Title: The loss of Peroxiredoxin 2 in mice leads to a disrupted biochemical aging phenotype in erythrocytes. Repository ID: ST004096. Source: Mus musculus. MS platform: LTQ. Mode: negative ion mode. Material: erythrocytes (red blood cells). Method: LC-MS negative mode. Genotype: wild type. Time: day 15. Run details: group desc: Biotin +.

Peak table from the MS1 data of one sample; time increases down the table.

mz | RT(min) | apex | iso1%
247.9 | 0.95 | 1.1e3 | -
202.1 | 0.96 | 1.4e3 | -
536.2 | 0.96 | 1.4e3 | -
260.2 | 0.97 | 1.1e3 | -
224.1 | 0.98 | 3.1e3 | -
487.0 | 0.98 | 1.6e3 | -
210.1 | 0.99 | 1.3e3 | -
360.5 | 0.99 | 1.2e3 | -
320.6 | 0.99 | 1.1e3 | -
285.3 | 0.99 | 1.0e3 | -
804.2 | 0.99 | 9.6e2 | 66
360.1 | 1.00 | 1.3e3 | -
299.3 | 1.00 | 1.1e3 | -
417.1 | 1.01 | 1.4e3 | -
127.2 | 1.01 | 9.6e3 | -
366.3 | 1.02 | 1.0e3 | 34
246.2 | 1.03 | 2.5e3 | -
611.1 | 1.03 | 1.1e3 | -
245.0 | 1.04 | 6.2e3 | -
126.2 | 1.04 | 1.7e3 | -
208.1 | 1.04 | 1.3e3 | -
200.1 | 1.04 | 3.1e3 | -
142.2 | 1.04 | 1.9e3 | -
344.7 | 1.05 | 1.3e3 | -
144.3 | 1.07 | 4.8e3 | -
203.9 | 1.07 | 1.0e3 | -
344.3 | 1.07 | 9.5e2 | -
434.1 | 1.07 | 2.9e3 | 21
316.6 | 1.07 | 1.6e3 | -
282.6 | 1.07 | 1.3e3 | -
224.1 | 1.09 | 4.8e3 | -
246.9 | 1.09 | 1.1e3 | -
338.1 | 1.10 | 3.0e3 | -
251.0 | 1.10 | 1.8e3 | -
234.1 | 1.10 | 1.2e3 | -
298.9 | 1.10 | 1.0e3 | -
341.1 | 1.11 | 1.8e3 | -
222.2 | 1.11 | 1.7e3 | -
302.1 | 1.11 | 1.6e3 | -
301.0 | 1.11 | 1.2e3 | -
